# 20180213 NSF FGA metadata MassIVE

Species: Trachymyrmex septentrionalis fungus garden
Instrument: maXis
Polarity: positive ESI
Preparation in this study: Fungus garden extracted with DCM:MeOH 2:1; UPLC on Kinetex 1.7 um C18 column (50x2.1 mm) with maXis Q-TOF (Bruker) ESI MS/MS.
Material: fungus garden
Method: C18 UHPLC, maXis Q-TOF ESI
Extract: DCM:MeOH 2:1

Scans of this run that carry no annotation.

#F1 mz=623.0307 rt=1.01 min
```
206.969 → 60
229.924 → 65
243.942 → 50
248.975 → 52
269.933 → 53
289.942 → 153
290.008 → 63
290.924 → 50
291.931 → 49
291.959 → 49
311.941 → 87
331.952 → 53
351.957 → 66
353.957 → 62
374.031 → 54
391.995 → 53
393.930 → 104
393.971 → 245
394.950 → 56
395.952 → 58
411.987 → 63
413.974 → 117
415.982 → 95
416.957 → 101
455.989 → 311
457.993 → 68
475.992 → 352
477.987 → 335
478.985 → 112
540.008 → 999
541.011 → 86
558.018 → 240
558.061 → 51
559.026 → 53
602.031 → 59
623.034 → 864
```

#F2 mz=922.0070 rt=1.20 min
```
158.971 → 999
175.031 → 986
287.138 → 762
298.117 → 849
301.136 → 911
303.161 → 600
335.104 → 650
457.296 → 562
599.009 → 749
613.020 → 500
626.833 → 662
643.007 → 562
644.021 → 724
776.394 → 612
787.685 → 362
845.896 → 600
869.624 → 812
```

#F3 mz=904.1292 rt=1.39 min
```
147.061 → 73
222.070 → 184
281.209 → 119
283.109 → 248
284.107 → 84
307.918 → 97
327.134 → 131
337.111 → 112
353.065 → 122
390.049 → 108
581.712 → 102
644.015 → 999
644.104 → 59
644.129 → 78
645.014 → 55
645.103 → 108
692.017 → 90
715.958 → 53
735.655 → 93
781.812 → 50
866.086 → 46
884.949 → 53
```

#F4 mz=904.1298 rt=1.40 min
```
145.957 → 110
239.091 → 102
283.102 → 368
284.104 → 115
335.051 → 86
347.899 → 84
365.075 → 102
386.089 → 131
388.046 → 117
402.985 → 137
408.066 → 119
408.811 → 113
429.074 → 158
430.100 → 74
490.013 → 86
540.517 → 156
547.457 → 123
550.942 → 115
553.973 → 100
603.021 → 141
618.044 → 68
644.013 → 999
644.995 → 98
645.026 → 96
705.977 → 78
721.938 → 117
737.850 → 74
796.907 → 53
798.516 → 98
802.102 → 59
824.136 → 59
```

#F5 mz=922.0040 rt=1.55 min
```
243.892 → 156
299.117 → 139
301.075 → 83
430.032 → 107
443.844 → 112
484.825 → 92
488.947 → 61
526.967 → 88
544.893 → 98
570.947 → 154
590.882 → 80
606.873 → 92
622.026 → 47
623.029 → 97
645.155 → 64
646.826 → 85
659.045 → 75
714.993 → 148
790.019 → 73
796.194 → 59
845.011 → 109
852.828 → 73
922.007 → 999
```

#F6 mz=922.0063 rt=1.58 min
```
211.945 → 97
317.087 → 145
365.033 → 108
366.169 → 91
396.727 → 120
422.798 → 99
493.145 → 184
494.197 → 70
526.869 → 103
543.738 → 143
603.359 → 97
611.245 → 178
612.064 → 155
639.730 → 147
641.588 → 52
643.878 → 72
644.943 → 50
662.245 → 163
664.222 → 108
848.815 → 68
888.173 → 54
919.788 → 85
922.017 → 999
```

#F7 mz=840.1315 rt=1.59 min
```
169.019 → 51
331.047 → 55
373.062 → 50
380.962 → 45
487.953 → 36
503.877 → 41
506.780 → 70
518.679 → 121
542.280 → 52
554.992 → 53
570.729 → 35
595.970 → 63
623.078 → 42
644.013 → 999
645.007 → 114
659.986 → 45
662.530 → 27
691.065 → 33
707.052 → 32
737.336 → 63
749.152 → 25
823.338 → 58
```

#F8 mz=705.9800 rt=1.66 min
```
192.849 → 84
290.955 → 131
313.207 → 156
328.977 → 101
371.850 → 103
413.886 → 125
436.081 → 55
437.868 → 115
470.747 → 113
471.866 → 84
472.837 → 100
473.976 → 119
568.801 → 123
575.946 → 107
582.009 → 197
602.028 → 250
603.038 → 142
612.771 → 98
613.930 → 88
622.007 → 86
641.184 → 70
644.019 → 999
644.171 → 119
645.034 → 88
648.778 → 111
665.973 → 205
667.706 → 148
685.953 → 84
```

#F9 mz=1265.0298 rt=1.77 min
```
226.948 → 94
318.079 → 101
481.809 → 31
555.806 → 79
643.451 → 60
644.012 → 999
644.120 → 75
644.179 → 49
645.006 → 333
646.020 → 60
787.176 → 60
795.769 → 60
800.734 → 53
886.986 → 70
888.751 → 39
990.459 → 65
```

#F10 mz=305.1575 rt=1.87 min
```
107.900 → 558
150.048 → 836
161.046 → 999
179.113 → 953
185.064 → 639
214.911 → 906
220.015 → 895
220.918 → 744
256.064 → 802
303.169 → 860
```

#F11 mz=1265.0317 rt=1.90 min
```
173.076 → 63
211.116 → 37
261.135 → 41
438.957 → 87
482.800 → 55
609.047 → 79
644.008 → 999
644.179 → 65
644.996 → 193
645.020 → 182
754.858 → 64
868.949 → 69
883.679 → 39
913.840 → 56
1042.896 → 82
1062.921 → 69
1126.179 → 112
1155.041 → 57
```

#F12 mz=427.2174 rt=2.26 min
```
118.082 → 213
141.072 → 120
156.079 → 124
169.130 → 227
169.198 → 62
185.087 → 158
187.074 → 87
195.071 → 94
213.083 → 105
215.009 → 122
215.140 → 999
216.140 → 170
216.918 → 60
268.889 → 124
271.058 → 55
295.018 → 71
299.153 → 120
310.134 → 103
327.162 → 122
331.948 → 97
339.164 → 99
341.242 → 58
356.161 → 94
373.099 → 184
```

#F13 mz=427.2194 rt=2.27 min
```
114.091 → 130
139.084 → 198
140.070 → 77
170.022 → 105
170.141 → 133
195.076 → 115
196.115 → 81
205.957 → 67
215.097 → 105
215.134 → 999
215.170 → 159
234.996 → 91
264.133 → 107
278.851 → 139
299.185 → 90
337.178 → 150
341.122 → 56
341.237 → 95
382.829 → 122
```

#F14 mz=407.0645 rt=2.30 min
```
124.903 → 100
143.985 → 76
169.092 → 94
215.025 → 999
215.059 → 114
227.099 → 60
230.995 → 82
238.039 → 60
250.034 → 102
257.958 → 108
258.878 → 78
303.068 → 31
314.108 → 75
```

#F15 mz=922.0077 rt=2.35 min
```
122.008 → 115
188.915 → 124
203.063 → 110
295.194 → 102
329.137 → 103
352.037 → 103
463.509 → 127
479.097 → 88
518.704 → 74
530.967 → 109
552.785 → 69
573.033 → 48
578.164 → 105
597.756 → 103
644.004 → 59
669.133 → 162
679.951 → 95
680.688 → 109
735.024 → 83
762.774 → 141
781.438 → 160
789.967 → 100
834.937 → 91
921.995 → 999
```

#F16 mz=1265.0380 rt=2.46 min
```
144.986 → 96
175.031 → 97
582.211 → 166
643.726 → 46
644.020 → 999
644.090 → 94
645.023 → 217
872.327 → 118
878.568 → 49
902.297 → 155
929.442 → 41
1004.097 → 116
1036.881 → 118
1096.499 → 78
1141.264 → 75
```

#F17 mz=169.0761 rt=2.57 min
```
115.058 → 249
140.049 → 121
153.033 → 116
169.077 → 999
```

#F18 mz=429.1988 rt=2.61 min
```
96.082 → 109
107.011 → 137
107.047 → 154
113.073 → 125
124.042 → 161
129.980 → 91
145.060 → 464
152.111 → 128
164.121 → 124
170.062 → 101
197.130 → 999
198.129 → 192
204.894 → 72
205.083 → 110
206.149 → 112
217.086 → 124
221.037 → 100
224.155 → 197
225.129 → 258
254.115 → 128
258.034 → 139
260.095 → 98
263.054 → 81
275.241 → 83
278.873 → 70
294.162 → 104
295.195 → 116
309.183 → 98
312.058 → 67
322.111 → 152
340.150 → 97
352.679 → 104
356.118 → 101
364.182 → 72
381.207 → 98
412.160 → 73
```

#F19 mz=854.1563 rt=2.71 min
```
220.049 → 157
253.108 → 123
255.114 → 116
262.106 → 118
301.023 → 70
338.916 → 161
359.096 → 81
378.208 → 73
382.357 → 51
436.994 → 137
445.055 → 54
450.175 → 49
474.193 → 72
478.046 → 70
479.008 → 62
514.129 → 134
516.218 → 95
532.120 → 112
573.970 → 95
576.992 → 74
590.115 → 65
643.194 → 51
644.008 → 999
644.150 → 157
645.015 → 148
645.563 → 152
646.006 → 57
646.051 → 114
695.022 → 80
702.290 → 87
717.953 → 73
728.075 → 85
836.149 → 68
836.347 → 55
851.387 → 114
851.821 → 85
```

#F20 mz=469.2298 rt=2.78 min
```
129.065 → 161
157.057 → 168
167.083 → 250
169.015 → 136
177.029 → 135
195.079 → 421
196.078 → 165
197.042 → 117
197.125 → 85
200.128 → 154
211.138 → 259
212.153 → 120
229.155 → 999
233.134 → 71
237.041 → 96
241.082 → 133
244.125 → 106
246.061 → 223
258.970 → 170
265.113 → 181
273.034 → 156
316.003 → 71
329.091 → 113
354.121 → 117
384.132 → 74
394.978 → 74
434.178 → 48
466.122 → 76
```

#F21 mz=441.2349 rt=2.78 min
```
140.071 → 166
159.079 → 233
185.090 → 267
193.132 → 88
201.011 → 133
204.765 → 88
212.101 → 111
213.019 → 97
215.138 → 118
225.144 → 101
229.075 → 154
229.156 → 999
230.152 → 171
231.152 → 120
254.035 → 65
259.037 → 127
264.131 → 125
266.112 → 131
268.173 → 71
292.124 → 51
303.977 → 108
326.207 → 106
340.223 → 104
347.169 → 143
357.176 → 94
424.273 → 104
439.239 → 120
```

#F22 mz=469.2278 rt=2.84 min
```
130.047 → 73
132.103 → 100
167.071 → 94
184.149 → 67
187.026 → 111
195.073 → 121
195.146 → 64
197.103 → 46
205.091 → 78
213.080 → 66
214.077 → 114
214.921 → 86
227.031 → 107
229.155 → 999
230.160 → 103
231.160 → 63
233.199 → 40
233.928 → 32
241.083 → 68
257.016 → 58
260.092 → 44
274.987 → 48
277.936 → 52
282.119 → 46
285.057 → 53
292.131 → 103
303.093 → 61
331.110 → 60
339.087 → 36
344.237 → 71
356.193 → 58
431.084 → 78
466.264 → 65
467.223 → 52
```

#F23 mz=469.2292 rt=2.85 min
```
102.049 → 59
132.099 → 51
155.080 → 59
167.077 → 76
168.062 → 57
168.135 → 69
181.102 → 86
183.092 → 57
183.154 → 96
186.022 → 75
195.080 → 326
200.108 → 99
211.055 → 49
213.082 → 306
214.099 → 103
218.097 → 59
229.110 → 68
229.156 → 999
230.158 → 350
236.017 → 84
241.086 → 250
257.062 → 59
263.003 → 67
278.088 → 62
292.131 → 72
308.045 → 89
323.115 → 87
325.083 → 69
342.108 → 32
364.157 → 45
372.209 → 98
```

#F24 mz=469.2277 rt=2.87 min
```
131.021 → 65
162.099 → 54
167.074 → 48
168.079 → 105
170.928 → 51
171.043 → 67
181.096 → 58
183.149 → 58
186.046 → 47
195.073 → 66
213.085 → 196
220.112 → 54
229.154 → 999
230.152 → 98
241.082 → 129
245.096 → 51
252.882 → 74
263.157 → 41
270.985 → 43
272.043 → 50
281.054 → 33
293.127 → 27
310.133 → 61
311.202 → 39
317.065 → 49
320.125 → 74
338.142 → 36
344.151 → 54
350.212 → 56
361.057 → 48
369.145 → 41
436.173 → 48
```

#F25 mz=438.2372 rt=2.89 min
```
132.105 → 46
140.073 → 140
146.997 → 46
163.087 → 54
183.150 → 54
197.132 → 50
209.031 → 41
213.082 → 54
214.932 → 55
226.088 → 51
229.120 → 95
229.153 → 702
253.001 → 41
261.068 → 57
264.142 → 68
266.120 → 83
296.145 → 52
297.103 → 47
309.729 → 32
314.158 → 39
321.129 → 59
330.194 → 57
373.064 → 73
393.202 → 91
419.194 → 44
422.090 → 49
422.245 → 40
436.522 → 24
438.240 → 999
```

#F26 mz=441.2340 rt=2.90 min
```
139.086 → 80
140.071 → 178
156.062 → 73
167.077 → 67
169.049 → 69
169.128 → 55
172.096 → 41
175.091 → 52
183.146 → 54
185.094 → 118
186.087 → 60
186.116 → 48
195.078 → 47
197.121 → 56
212.151 → 56
213.079 → 93
215.131 → 110
216.062 → 45
221.162 → 61
222.938 → 67
225.129 → 45
226.077 → 53
229.152 → 999
230.150 → 123
231.150 → 48
250.100 → 79
256.012 → 102
277.095 → 77
316.202 → 47
370.131 → 43
376.266 → 57
402.993 → 45
417.203 → 55
438.228 → 189
439.217 → 60
439.245 → 161
```

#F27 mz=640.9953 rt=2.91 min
```
197.130 → 466
199.075 → 548
226.121 → 443
245.101 → 601
284.123 → 541
293.016 → 774
311.171 → 458
318.116 → 473
319.072 → 736
335.173 → 518
345.074 → 240
360.198 → 488
373.079 → 691
373.237 → 999
380.060 → 398
380.126 → 428
382.906 → 346
415.227 → 593
416.179 → 481
417.071 → 346
424.068 → 488
430.999 → 466
437.172 → 736
437.271 → 503
456.911 → 481
472.282 → 383
504.994 → 511
531.248 → 346
533.041 → 240
536.154 → 496
540.010 → 413
582.023 → 533
602.031 → 623
606.774 → 263
638.267 → 646
638.393 → 466
```

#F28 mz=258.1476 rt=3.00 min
```
107.065 → 20
119.049 → 91
120.047 → 21
125.057 → 20
137.051 → 22
137.086 → 23
138.062 → 20
142.076 → 55
145.060 → 37
152.062 → 52
157.067 → 82
157.095 → 25
158.064 → 33
161.094 → 25
162.054 → 23
165.071 → 73
166.075 → 29
166.113 → 20
167.086 → 197
168.091 → 27
170.067 → 73
171.079 → 20
183.080 → 27
184.050 → 24
185.094 → 266
186.017 → 23
186.094 → 50
195.078 → 189
196.083 → 24
197.058 → 28
197.910 → 23
198.068 → 118
199.067 → 29
208.110 → 22
213.088 → 999
214.092 → 133
```

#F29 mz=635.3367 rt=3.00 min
```
98.063 → 79
126.052 → 69
181.102 → 63
187.994 → 70
195.109 → 68
200.117 → 84
203.067 → 51
209.090 → 69
211.142 → 269
217.116 → 504
217.174 → 75
218.089 → 67
218.114 → 60
221.074 → 51
230.140 → 54
231.135 → 64
276.183 → 66
296.161 → 158
314.171 → 999
315.168 → 246
316.164 → 66
317.009 → 53
329.138 → 71
334.192 → 53
394.090 → 76
396.979 → 55
419.468 → 66
425.132 → 60
427.247 → 125
428.259 → 90
438.983 → 54
497.099 → 55
505.106 → 60
518.189 → 54
600.210 → 62
618.232 → 80
```

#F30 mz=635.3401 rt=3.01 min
```
170.930 → 54
183.148 → 121
195.108 → 62
197.121 → 51
209.086 → 89
211.141 → 62
213.119 → 49
217.116 → 409
217.154 → 51
218.767 → 52
221.088 → 56
224.089 → 57
229.145 → 60
231.118 → 56
252.167 → 49
280.166 → 58
294.177 → 67
296.158 → 270
298.103 → 66
300.139 → 65
313.149 → 61
314.168 → 999
315.166 → 206
322.164 → 64
381.165 → 58
386.225 → 52
391.228 → 48
398.144 → 52
409.252 → 52
434.201 → 64
438.153 → 47
450.072 → 75
520.229 → 53
537.205 → 47
622.763 → 66
635.341 → 49
```
